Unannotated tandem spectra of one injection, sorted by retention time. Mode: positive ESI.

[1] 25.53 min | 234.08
(97.866,43); (112.074,225); (128.954,681); (144.994,748); (149.061,59);
(150.054,49); (205.123,51); (234.078,999)

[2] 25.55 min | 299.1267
(103.871,39); (130.939,348); (147.013,37); (153.014,89); (187.002,999);
(243.065,191); (269.268,49)

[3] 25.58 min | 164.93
(58.040,18); (62.983,169); (119.020,162); (124.025,29); (137.030,25);
(137.061,22); (139.817,27); (142.036,530); (153.188,23); (155.163,21);
(160.046,131); (164.931,999)

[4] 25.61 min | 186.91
(83.087,123); (88.022,999); (128.954,59); (142.069,57); (163.019,274);
(181.029,293); (186.913,357)

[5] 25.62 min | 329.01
(98.985,999); (174.993,324); (175.851,31); (176.990,137); (252.998,112)

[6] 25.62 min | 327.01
(98.985,999); (174.993,630); (251.000,198)

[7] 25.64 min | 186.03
(83.086,169); (88.022,870); (130.939,40); (163.019,999); (181.029,904)

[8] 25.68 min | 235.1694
(128.954,412); (144.994,71); (149.102,29); (179.107,48); (235.170,999)

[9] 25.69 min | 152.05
(58.066,166); (59.074,196); (64.930,10); (70.078,8); (72.922,11);
(88.107,18); (89.061,11); (89.952,8); (99.903,8); (107.086,7);
(152.048,999)

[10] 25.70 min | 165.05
(62.983,325); (70.015,39); (111.943,39); (119.020,321); (124.025,56);
(137.030,67); (142.036,999); (143.036,62); (160.046,171)

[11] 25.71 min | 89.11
(70.066,999); (71.069,147); (72.045,729); (72.082,922)

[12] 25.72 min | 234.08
(112.074,217); (128.954,767); (144.993,999); (193.133,63); (205.123,94);
(234.076,940)

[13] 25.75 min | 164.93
(62.983,114); (114.110,22); (119.020,163); (123.082,23); (124.025,27);
(131.086,23); (137.031,32); (142.035,569); (160.046,144); (164.931,999)

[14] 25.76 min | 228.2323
(83.087,125); (88.077,43); (111.044,53); (128.954,83); (228.233,999)

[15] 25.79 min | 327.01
(98.985,999); (174.993,407); (251.000,174)

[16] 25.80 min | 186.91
(83.086,150); (88.022,999); (128.954,58); (130.939,67); (142.069,65);
(163.019,294); (181.029,216); (186.912,327)

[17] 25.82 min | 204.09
(57.071,119); (106.051,33); (114.056,39); (149.024,999); (158.082,148);
(204.087,404)

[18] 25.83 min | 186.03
(83.086,77); (88.022,999); (128.954,132); (130.939,46); (139.019,42);
(163.019,919); (168.099,35); (181.029,938)

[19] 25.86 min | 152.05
(58.066,162); (59.074,179); (88.107,8); (89.060,8); (107.086,8);
(134.060,13); (143.961,9); (152.048,999)

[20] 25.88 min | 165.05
(62.983,373); (65.920,39); (70.074,40); (70.087,43); (79.042,41);
(119.019,366); (124.025,97); (142.035,999); (160.046,228)

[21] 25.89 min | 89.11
(70.066,999); (71.069,133); (72.045,786); (72.082,880)

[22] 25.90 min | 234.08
(88.022,85); (112.074,91); (128.954,835); (144.994,769); (149.060,100);
(205.123,245); (234.077,999)

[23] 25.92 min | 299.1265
(130.939,356); (153.014,78); (187.001,999); (243.064,186)

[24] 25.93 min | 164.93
(50.038,18); (62.983,151); (68.937,18); (70.975,19); (72.922,19);
(106.875,20); (119.019,184); (124.025,27); (130.065,20); (137.030,47);
(142.035,499); (160.046,127); (164.931,999)

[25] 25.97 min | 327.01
(98.985,999); (174.993,600); (251.001,224)

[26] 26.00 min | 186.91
(83.087,107); (88.022,999); (105.049,33); (128.954,67); (130.939,33);
(142.069,62); (163.019,287); (181.029,263); (186.913,301)

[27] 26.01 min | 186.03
(83.086,138); (88.022,977); (128.954,60); (130.939,59); (142.069,44);
(163.019,999); (181.029,909)

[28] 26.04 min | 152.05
(53.913,8); (58.066,133); (59.074,220); (88.107,15); (152.048,999)

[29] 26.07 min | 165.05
(62.983,335); (71.106,49); (82.891,51); (101.009,63); (114.876,53);
(119.019,490); (124.025,92); (137.030,126); (142.036,999); (143.037,68);
(160.046,243)

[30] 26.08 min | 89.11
(70.066,999); (71.069,104); (72.045,743); (72.082,968)

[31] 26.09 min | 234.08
(112.074,245); (128.954,830); (130.006,61); (144.993,876); (148.092,59);
(149.061,63); (205.124,74); (234.077,999)

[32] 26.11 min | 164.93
(60.895,20); (62.983,151); (63.936,16); (93.949,16); (119.020,171);
(137.031,24); (142.035,494); (143.037,30); (160.046,125); (164.931,999)

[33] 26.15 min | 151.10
(58.066,847); (59.074,999); (88.107,318); (89.060,137); (94.863,68);
(122.033,58); (134.061,70); (134.112,126)

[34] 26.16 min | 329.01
(98.985,999); (174.992,342); (176.990,131); (252.998,36)

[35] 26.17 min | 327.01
(98.985,999); (174.993,527); (251.000,215); (327.008,34)

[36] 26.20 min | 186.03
(83.086,189); (88.022,892); (121.008,44); (128.954,59); (130.939,55);
(146.176,34); (163.019,999); (181.029,883)

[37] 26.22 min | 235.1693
(57.071,38); (112.074,39); (128.954,500); (179.108,125); (235.170,999)

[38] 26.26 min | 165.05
(62.983,345); (119.020,393); (137.030,63); (142.035,999); (160.046,168)

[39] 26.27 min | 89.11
(70.066,999); (71.069,142); (72.045,934); (72.082,951)

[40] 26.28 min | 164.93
(62.983,149); (119.020,153); (124.025,25); (137.030,42); (142.035,546);
(143.037,24); (153.116,21); (160.046,110); (164.931,999)

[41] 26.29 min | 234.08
(112.074,115); (128.954,846); (144.993,679); (169.182,54); (179.107,85);
(179.177,49); (205.123,86); (215.244,48); (234.077,999)

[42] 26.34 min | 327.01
(98.985,999); (128.954,31); (174.993,492); (251.002,195)

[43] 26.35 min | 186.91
(83.087,177); (88.022,999); (105.049,38); (128.954,64); (142.069,61);
(163.019,324); (181.029,228); (186.913,343)

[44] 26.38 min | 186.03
(57.071,34); (83.086,50); (88.022,736); (128.954,63); (130.938,41);
(163.019,999); (181.029,794)

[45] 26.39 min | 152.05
(58.066,159); (59.074,211); (88.107,11); (152.048,999)

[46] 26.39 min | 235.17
(128.954,365); (144.993,67); (168.034,19); (179.107,34); (235.170,999)

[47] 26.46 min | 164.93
(62.983,156); (93.963,21); (101.009,24); (119.020,185); (137.030,35);
(142.035,494); (150.867,22); (160.046,112); (164.931,999)

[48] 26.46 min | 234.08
(57.071,53); (66.000,50); (88.022,70); (107.964,53); (112.074,287);
(128.954,977); (144.994,672); (149.061,110); (179.106,75); (205.123,117);
(234.077,999)

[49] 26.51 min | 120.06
(60.045,41); (84.915,25); (85.030,27); (107.124,27); (120.056,999)

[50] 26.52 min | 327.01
(98.985,999); (174.993,555); (251.000,166)

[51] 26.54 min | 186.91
(83.087,117); (88.022,999); (105.049,61); (128.954,65); (130.939,32);
(142.069,56); (163.019,279); (181.029,243); (186.913,307)

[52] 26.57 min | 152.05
(58.066,143); (59.074,195); (70.077,8); (88.027,7); (88.107,10);
(152.048,999)

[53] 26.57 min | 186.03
(62.964,31); (83.086,43); (88.022,947); (128.954,113); (130.939,34);
(163.019,999); (181.029,852)

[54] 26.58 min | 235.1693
(57.071,48); (81.941,36); (88.022,35); (125.828,34); (128.954,680);
(144.993,73); (179.107,73); (190.805,36); (212.851,35); (235.170,999)

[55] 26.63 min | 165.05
(62.983,253); (101.009,74); (109.101,40); (119.019,283); (137.030,52);
(142.035,999); (143.036,56); (160.046,178)

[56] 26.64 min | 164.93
(51.046,23); (62.983,149); (68.052,23); (119.019,196); (124.025,46);
(137.030,35); (142.035,540); (160.046,94); (164.931,999)

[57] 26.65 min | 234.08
(68.056,45); (88.022,65); (112.074,269); (128.954,761); (144.993,831);
(145.997,47); (205.123,215); (205.999,49); (211.780,48); (234.077,999)

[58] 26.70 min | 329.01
(98.985,999); (174.992,268); (176.989,158); (251.000,39); (252.998,103)

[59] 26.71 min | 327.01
(98.985,999); (174.993,498); (251.000,170)

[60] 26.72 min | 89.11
(70.066,999); (71.069,108); (72.045,775); (72.082,892)

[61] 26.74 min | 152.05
(58.066,147); (59.074,235); (67.908,8); (88.107,8); (107.086,8);
(134.060,10); (134.112,10); (152.048,999)

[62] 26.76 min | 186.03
(76.034,33); (83.087,134); (88.022,870); (121.008,43); (128.954,126);
(142.069,34); (145.008,34); (163.019,999); (181.029,986)

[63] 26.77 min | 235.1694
(57.071,32); (128.954,448); (144.993,55); (179.107,115); (212.846,34);
(235.170,999)

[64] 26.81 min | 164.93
(62.983,175); (70.078,28); (70.877,19); (101.009,24); (119.020,184);
(137.030,53); (142.036,559); (160.046,113); (164.931,999)

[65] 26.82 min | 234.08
(52.913,38); (81.930,59); (88.022,96); (97.000,48); (112.074,102);
(128.954,859); (144.994,780); (149.060,70); (205.123,70); (234.077,999)

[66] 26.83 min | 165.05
(62.983,303); (63.955,32); (119.020,309); (124.025,67); (137.030,52);
(142.035,999); (143.036,59); (155.016,42); (160.046,173)

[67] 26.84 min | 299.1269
(53.911,34); (57.071,42); (62.947,34); (80.021,33); (107.882,40);
(130.939,420); (153.014,64); (187.002,999); (243.064,142)

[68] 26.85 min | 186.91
(83.086,124); (88.022,999); (105.049,59); (128.954,108); (130.939,80);
(163.019,327); (181.029,335); (186.913,405)

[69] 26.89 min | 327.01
(98.985,999); (174.993,478); (251.000,163)

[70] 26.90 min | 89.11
(70.066,962); (71.069,108); (72.045,691); (72.082,999)

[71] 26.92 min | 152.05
(55.895,6); (58.066,145); (59.074,209); (80.086,9); (88.107,11);
(152.048,999)

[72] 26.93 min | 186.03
(83.086,136); (88.022,762); (128.954,129); (130.939,43); (142.069,45);
(163.019,797); (181.029,999); (182.031,37)

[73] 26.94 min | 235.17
(57.071,28); (128.954,343); (144.993,27); (155.958,18); (179.108,26);
(235.170,999)

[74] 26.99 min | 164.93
(58.915,16); (62.983,123); (72.046,20); (73.092,18); (119.019,180);
(124.025,36); (137.029,27); (142.035,528); (160.046,100); (164.931,999)

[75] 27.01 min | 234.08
(70.066,44); (88.023,60); (112.074,118); (128.954,838); (144.993,623);
(149.060,76); (162.051,48); (169.803,56); (188.055,48); (205.124,78);
(234.077,999)

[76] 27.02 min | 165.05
(53.024,32); (62.983,274); (78.093,34); (101.009,40); (119.019,339);
(124.025,46); (137.030,89); (142.035,999); (160.046,156)

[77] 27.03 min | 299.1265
(50.945,39); (57.071,49); (58.897,36); (121.831,42); (130.939,430);
(133.063,37); (153.014,72); (187.002,999); (243.064,181); (263.779,41)

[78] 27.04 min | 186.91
(83.086,119); (88.022,999); (128.954,36); (130.939,67); (163.019,250);
(181.029,268); (186.913,261)

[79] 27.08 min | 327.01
(98.985,999); (174.993,387); (251.001,151)

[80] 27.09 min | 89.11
(70.066,999); (71.069,122); (72.045,732); (72.082,888)

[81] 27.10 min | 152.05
(56.046,7); (58.066,145); (59.074,167); (68.911,8); (77.012,7);
(90.074,8); (109.882,9); (152.048,999)

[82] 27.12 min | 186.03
(83.086,122); (88.022,999); (126.055,34); (128.954,50); (130.939,36);
(142.069,31); (148.063,32); (163.019,946); (181.029,954)

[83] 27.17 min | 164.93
(62.983,125); (101.009,28); (119.019,185); (120.892,24); (124.025,38);
(132.174,20); (137.030,34); (142.035,619); (143.036,40); (160.046,93);
(162.859,21); (164.931,999)

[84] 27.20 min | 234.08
(57.961,50); (88.023,61); (112.074,106); (115.089,56); (128.954,999);
(144.994,629); (149.060,88); (179.108,58); (205.124,109); (234.077,978)

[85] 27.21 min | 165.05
(62.983,197); (62.995,34); (75.055,30); (119.020,272); (124.025,80);
(130.065,40); (137.030,77); (142.035,999); (143.038,51); (160.046,162)

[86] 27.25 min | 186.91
(83.086,133); (88.022,999); (105.049,33); (128.954,66); (130.939,65);
(142.069,33); (163.019,319); (181.029,316); (186.912,283)

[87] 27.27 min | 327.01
(98.985,999); (174.993,398); (251.001,192)

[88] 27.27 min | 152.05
(52.974,6); (56.974,7); (58.066,180); (59.074,165); (81.037,8);
(84.970,8); (109.066,9); (152.048,999)

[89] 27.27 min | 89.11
(70.066,944); (71.070,117); (72.045,759); (72.082,999)

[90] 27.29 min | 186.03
(88.022,920); (89.123,30); (128.954,60); (130.939,30); (139.019,42);
(142.069,45); (163.019,999); (181.029,991)

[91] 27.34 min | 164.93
(62.983,123); (95.086,21); (101.009,28); (119.020,169); (125.149,23);
(136.167,22); (137.030,39); (137.937,21); (142.036,625); (160.046,99);
(164.931,999)

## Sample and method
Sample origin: Rhodospirillales_bacterium
Acquired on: Q Exactive
Preparation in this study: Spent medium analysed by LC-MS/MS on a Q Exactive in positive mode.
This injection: treatment: bacterial isolate incubation in plant exudates; method: Q Exactive, positive mode, LC-MS/MS; material: spent medium; strain: URHD0017
Dataset: Avena isolates exudates uptake
